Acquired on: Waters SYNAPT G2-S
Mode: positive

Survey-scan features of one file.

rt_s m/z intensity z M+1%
283 190.9451 3.5e2 - -
283 284.8928 3.3e2 - -
283 271.2041 2.7e2 - -
283 336.2270 2.6e2 - -
283 190.9621 2.4e2 - -
283 102.9704 2.2e2 - -
283 142.9884 2.1e2 - -
283 203.0505 2.0e2 - -
283 250.9518 1.6e2 - -
283 209.9291 1.6e2 - -
286 130.1588 8.1e2 - -
286 140.9927 5.5e2 - -
286 201.1092 4.9e2 - -
286 134.0395 3.8e2 - -
286 218.8681 3.7e2 - -
286 213.1646 3.1e2 - -
286 111.9842 3.1e2 - -
286 313.9032 2.7e2 - -
286 267.9017 2.5e2 - -
286 290.0704 2.4e2 - -
286 140.9829 2.2e2 - -
286 150.9562 1.5e2 - -
288 429.1534 4.8e2 - -
288 299.9082 2.7e2 - -
288 278.8986 2.5e2 - -
288 237.9379 2.4e2 - -
288 277.8726 2.2e2 - -
288 286.9189 2.0e2 - -
288 277.1236 1.9e2 - -
288 176.9814 1.7e2 - -
288 363.7904 1.7e2 - -
290 114.9637 8.8e2 - -
290 236.9407 7.5e2 - -
290 150.0141 3.4e2 - -
290 206.9134 3.2e2 - -
290 183.0940 2.9e2 - -
290 193.9062 2.8e2 - -
290 235.1683 2.8e2 - -
290 189.9359 2.5e2 - -
290 189.9616 2.4e2 - -
290 260.8868 2.4e2 - -
290 246.9340 2.1e2 - -
290 115.9791 2.1e2 - -
292 210.9406 2.6e2 - -
292 272.8812 2.1e2 - -
292 214.9145 1.9e2 - -
292 319.0816 1.8e2 - -
292 152.9793 1.5e2 - -
294 389.1368 1.4e3 - -
294 174.9847 6.8e2 - -
294 142.9659 4.9e2 - -
294 173.0011 3.3e2 - -
294 181.9248 3.0e2 - -
294 289.1273 2.5e2 - -
294 174.9539 1.8e2 - -
294 118.0346 1.7e2 - -
294 73.9376 1.6e2 - -
296 327.2003 1.9e3 - -
296 365.1566 1.3e3 - -
296 409.2051 1.1e3 - -
296 372.2583 8.3e2 - -
296 259.1157 4.0e2 - -
296 414.2679 3.7e2 - -
296 167.9739 1.9e2 - -
298 409.1980 8.8e2 - -
298 172.9763 4.8e2 - -
298 154.9412 4.3e2 - -
298 309.9360 4.1e2 - -
298 363.1620 3.9e2 - -
298 201.9392 3.3e2 - -
298 400.2046 2.6e2 - -
298 183.9116 2.6e2 - -
298 274.9009 2.5e2 - -
300 171.0990 3.2e3 1 16
300 208.9434 1.6e3 - -
300 132.9762 9.4e2 - -
300 199.9954 5.9e2 - -
300 192.9390 4.0e2 - -
300 135.9699 3.1e2 - -
300 290.0741 3.0e2 - -
300 144.9661 2.8e2 - -
300 318.0517 2.7e2 - -
300 135.0439 2.2e2 - -
300 102.9482 2.1e2 - -
300 178.1316 2.1e2 - -
300 173.9724 2.1e2 - -
300 246.9330 1.9e2 - -
300 125.9719 1.8e2 - -
302 429.1645 5.8e2 - -
302 213.1092 5.3e2 - -
302 237.9086 3.1e2 - -
302 180.9918 3.1e2 - -
302 192.9468 2.5e2 - -
302 121.0271 2.5e2 - -
302 253.8797 2.2e2 - -
302 207.0977 2.0e2 - -
302 248.8617 1.7e2 - -
304 155.1248 5.4e2 - -
304 166.9587 4.7e2 - -
304 121.0402 1.7e2 - -
304 260.8928 1.6e2 - -
307 125.0025 7.0e2 - -
307 185.9243 4.2e2 - -
307 249.0071 3.1e2 - -
307 207.9453 3.0e2 - -
307 211.9299 2.0e2 - -
307 172.9423 2.0e2 - -
307 55.9342 2.0e2 - -
307 135.9456 1.7e2 - -
309 231.0986 5.4e2 - -
309 145.1008 2.3e2 - -
311 224.9268 4.5e2 - -
311 203.9390 3.7e2 - -
311 293.8459 3.1e2 - -
311 202.8963 2.3e2 - -
313 409.1821 2.7e3 - -
313 371.2266 2.7e3 - -
313 416.2838 1.1e3 - -
313 407.1889 3.5e2 - -
313 161.1324 2.8e2 - -
313 181.9787 2.3e2 - -
313 319.0857 2.2e2 - -
313 252.9424 2.0e2 - -
313 303.0917 1.7e2 - -
315 277.0954 9.5e2 - -
315 199.1507 7.9e2 - -
315 429.2428 5.0e2 - -
315 388.2570 4.4e2 - -
315 267.9021 2.9e2 - -
315 229.1930 2.2e2 - -
315 347.8172 2.0e2 - -
315 128.9847 1.5e2 - -
315 201.9845 1.5e2 - -
317 190.9327 7.6e2 - -
317 235.9996 6.2e2 - -
317 275.8884 5.9e2 - -
317 237.9371 4.0e2 - -
317 199.9916 2.5e2 - -
319 195.9604 4.5e2 - -
319 157.0429 4.2e2 - -
319 260.8881 2.5e2 - -
319 117.0694 2.4e2 - -
319 387.1452 2.0e2 - -
321 185.1143 9.6e2 - -
321 217.9896 7.9e2 - -
321 145.9897 6.6e2 - -
321 241.8810 6.2e2 - -
321 336.2262 6.1e2 - -
321 181.9851 5.1e2 - -
321 154.9323 2.8e2 - -
321 282.2223 2.0e2 - -
321 142.9900 2.0e2 - -
323 207.9847 1.4e3 - -
323 249.9388 3.5e2 - -
323 178.9908 3.3e2 - -
323 151.9376 2.9e2 - -
323 247.8920 2.7e2 - -
323 195.0866 2.5e2 - -
323 247.0640 2.1e2 - -
323 186.9545 2.1e2 - -
323 295.8923 2.0e2 - -
323 120.0115 1.9e2 - -
326 200.9718 6.1e2 - -
326 98.9844 5.2e2 - -
326 303.0874 5.1e2 - -
326 160.9706 4.8e2 - -
326 234.9914 3.4e2 - -
326 98.5120 3.3e2 - -
326 334.8722 3.1e2 - -
326 111.9850 3.1e2 - -
326 279.8626 2.6e2 - -
326 448.1765 2.2e2 - -
326 199.0938 1.9e2 - -
328 245.1351 1.7e3 - -
328 213.8879 4.2e2 - -
328 105.9544 2.8e2 - -
328 209.9426 2.8e2 - -
328 263.8662 2.6e2 - -
328 171.9771 2.4e2 - -
328 165.9829 1.9e2 - -
328 223.9880 1.8e2 - -
330 415.2528 2.7e3 - -
330 453.2074 2.4e3 - -
330 141.9829 1.7e3 - -
330 497.2547 1.4e3 - -
330 460.3092 1.2e3 - -
330 97.0076 1.2e3 - -
330 393.2126 7.8e2 - -
330 171.9924 3.7e2 - -
330 226.9235 2.5e2 - -
332 194.0058 4.0e2 - -
332 177.9569 3.4e2 - -
332 71.9293 3.2e2 - -
332 149.0449 2.8e2 - -
332 401.2110 2.7e2 - -
332 270.8870 2.7e2 - -
332 124.9561 2.7e2 - -
332 282.8836 2.7e2 - -
332 199.9413 2.6e2 - -
332 233.0678 2.6e2 - -
332 246.9348 2.3e2 - -
332 126.9679 2.3e2 - -
334 149.9841 9.6e2 - -
334 451.2122 6.3e2 - -
334 182.9849 5.6e2 - -
334 105.0334 3.2e2 - -
334 157.1010 3.0e2 - -
334 118.0648 2.8e2 - -
334 206.0386 2.8e2 - -
336 148.0189 1.0e3 - -
336 132.9721 5.6e2 - -
336 259.1505 3.6e2 - -
336 183.0955 3.6e2 - -
336 309.2023 2.9e2 - -
336 194.9530 2.7e2 - -
336 487.1139 2.6e2 - -
336 132.9584 2.5e2 - -
338 377.1806 6.9e2 - -
338 405.1694 3.6e2 - -
338 256.8901 3.2e2 - -
338 222.9588 3.0e2 - -
338 174.9721 2.9e2 - -
340 336.2228 1.4e3 - -
340 114.9695 2.5e2 - -
340 175.1312 2.5e2 - -
342 179.9899 1.1e3 - -
342 437.1525 3.9e2 - -
342 231.8991 3.3e2 - -
342 361.1745 3.2e2 - -
342 185.9219 3.0e2 - -
342 129.9955 2.1e2 - -
345 497.2344 3.0e3 - -
345 459.2788 2.3e3 - -
345 541.2814 1.6e3 - -
345 536.3278 7.1e2 - -
345 133.9271 5.2e2 - -
345 89.0708 2.0e2 - -
347 102.0129 1.6e3 - -
347 317.0479 1.2e3 1 26
347 226.9536 1.1e3 - -
347 107.9507 7.7e2 - -
347 248.9005 4.9e2 - -
347 115.9795 2.7e2 - -
347 236.8772 2.1e2 - -
349 198.0000 1.1e3 - -
349 172.9530 5.0e2 - -
349 257.9663 4.6e2 - -
349 352.1917 3.6e2 - -
349 448.1733 3.2e2 - -
349 194.9529 2.7e2 - -
349 405.1514 2.7e2 - -
349 121.0647 2.2e2 - -
349 159.0801 2.1e2 - -
351 148.9768 3.8e3 - -
351 125.9634 9.2e2 - -
351 429.2388 7.0e2 - -
351 392.1936 5.8e2 - -
351 406.1480 5.2e2 - -
351 319.2123 5.0e2 - -
351 495.2349 4.6e2 - -
351 294.8648 4.3e2 - -
351 185.0960 3.6e2 - -
351 327.2012 3.0e2 - -
353 194.1171 1.5e3 - -
353 213.9218 7.2e2 - -
353 130.1590 5.5e2 - -
353 185.9260 4.7e2 - -
353 277.1044 4.3e2 - -
353 123.9645 3.8e2 - -
353 217.8601 3.6e2 - -
353 212.0160 2.9e2 - -
353 201.9383 2.3e2 - -
355 585.3075 1.2e3 - -
355 106.9789 5.0e2 - -
355 393.2145 4.5e2 - -
355 270.0428 4.1e2 - -
355 393.1862 3.2e2 - -
355 167.9174 2.6e2 - -
358 520.3307 4.3e3 - -
358 541.2599 2.8e3 - -
358 503.3049 2.7e3 - -
358 548.3615 1.8e3 - -
358 148.0182 1.1e3 - -
358 423.1946 4.4e2 - -
358 189.0002 3.9e2 - -
358 128.0625 3.2e2 - -
358 192.9428 3.1e2 - -
360 413.2646 1.1e3 - -
360 387.1787 3.3e2 - -
360 132.0031 2.9e2 - -
360 193.9072 2.6e2 - -
362 247.9427 7.1e2 - -
362 144.9662 3.8e2 - -
362 111.9844 3.3e2 - -
362 179.1256 3.2e2 - -
362 235.8686 2.7e2 - -
362 186.9562 2.3e2 - -
364 354.1962 1.0e3 - -
364 125.9613 9.6e2 - -
364 236.9383 8.8e2 - -
364 84.9597 8.4e2 - -
364 158.0402 7.4e2 - -
364 489.1463 5.4e2 - -
364 275.8867 4.6e2 - -
364 210.9514 4.5e2 - -
364 392.1482 4.0e2 - -
364 171.9774 3.1e2 - -
366 146.9612 4.2e3 - -
366 143.0394 1.6e3 - -
366 629.3322 1.3e3 - -
366 154.9900 1.3e3 - -
366 111.9682 1.3e3 - -
366 354.6969 1.1e3 - -
366 259.8902 6.5e2 - -
366 137.9868 5.8e2 - -
366 172.9559 5.1e2 - -
366 287.8883 4.3e2 - -
366 142.9605 4.1e2 - -
366 148.9618 3.9e2 - -
366 126.9705 3.6e2 - -
366 237.9358 3.4e2 - -
369 564.3577 4.3e3 - -
369 585.2860 2.6e3 - -
369 547.3297 2.1e3 - -
369 173.0790 1.5e3 - -
369 296.1506 1.4e3 - -
369 133.9748 7.1e2 - -
369 119.0878 6.6e2 - -
369 206.9164 6.1e2 - -
369 305.1546 4.1e2 - -
369 74.0964 3.9e2 - -
369 414.2716 3.5e2 - -
369 218.1099 3.0e2 - -
371 239.0884 3.9e3 1 10
371 446.2942 1.6e3 - -
371 405.1659 6.6e2 - -
371 112.9669 5.8e2 - -
371 164.1279 5.4e2 - -
371 230.8908 5.2e2 - -
371 156.9748 4.6e2 - -
373 139.0503 5.0e2 - -
373 406.1636 4.3e2 - -
375 487.1109 7.1e2 - -
375 104.0087 6.8e2 - -
375 169.9771 4.7e2 - -
375 309.2040 3.5e2 - -
377 608.3826 4.3e3 - -
377 318.1636 2.4e3 - -
377 591.3589 2.1e3 - -
377 130.0079 1.3e3 - -
377 411.1553 9.8e2 - -
377 668.4018 6.0e2 - -
377 413.1511 5.1e2 - -
377 176.0131 4.6e2 - -
379 199.1803 7.3e2 - -
379 305.1571 7.3e2 - -
379 313.1790 5.2e2 - -
379 231.0999 4.1e2 - -
381 511.2479 1.3e3 - -
381 245.1138 1.1e3 - -
381 88.9684 9.1e2 - -
381 489.1503 7.8e2 - -
381 228.2312 5.7e2 - -
383 112.9558 1.1e3 - -
383 291.1107 1.1e3 - -
383 227.1247 7.4e2 - -
385 178.1224 1.8e3 - -
385 158.0026 1.5e3 - -
385 96.9608 1.3e3 - -
385 245.0786 7.3e2 - -
385 170.0959 6.1e2 - -
385 457.1553 5.1e2 - -
388 139.9873 4.1e3 - -
388 130.9663 3.9e3 - -
388 145.0350 1.5e3 - -
388 158.9610 9.2e2 - -
388 489.0646 8.5e2 - -
390 757.3625 7.5e2 - -
392 98.9613 1.3e3 - -
392 100.9566 7.2e2 - -
392 121.9662 6.8e2 - -
394 437.1553 3.5e3 - -
394 241.0680 1.2e3 - -
394 144.9818 1.1e3 - -
394 393.2127 8.8e2 - -
394 219.0566 8.7e2 - -
396 414.1941 1.9e3 - -
396 548.0987 8.8e2 - -
396 507.0745 8.5e2 - -
398 115.9639 1.3e3 - -
400 347.1846 2.4e3 - -
400 595.2645 2.0e3 - -
400 388.6361 1.5e3 - -
400 775.3692 1.3e3 - -
400 265.0731 8.7e2 - -
402 438.1584 1.6e3 - -
402 362.1793 1.5e3 - -
402 275.0341 1.1e3 - -
404 303.1137 1.9e3 - -
407 387.1737 4.2e3 1 24
